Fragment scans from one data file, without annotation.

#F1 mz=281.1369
strong (>30%): 213.1261 231.1369
medium (5-30%): 157.0994 185.1317
weak (<5%): 142.0776 159.1067 170.1039 195.1145
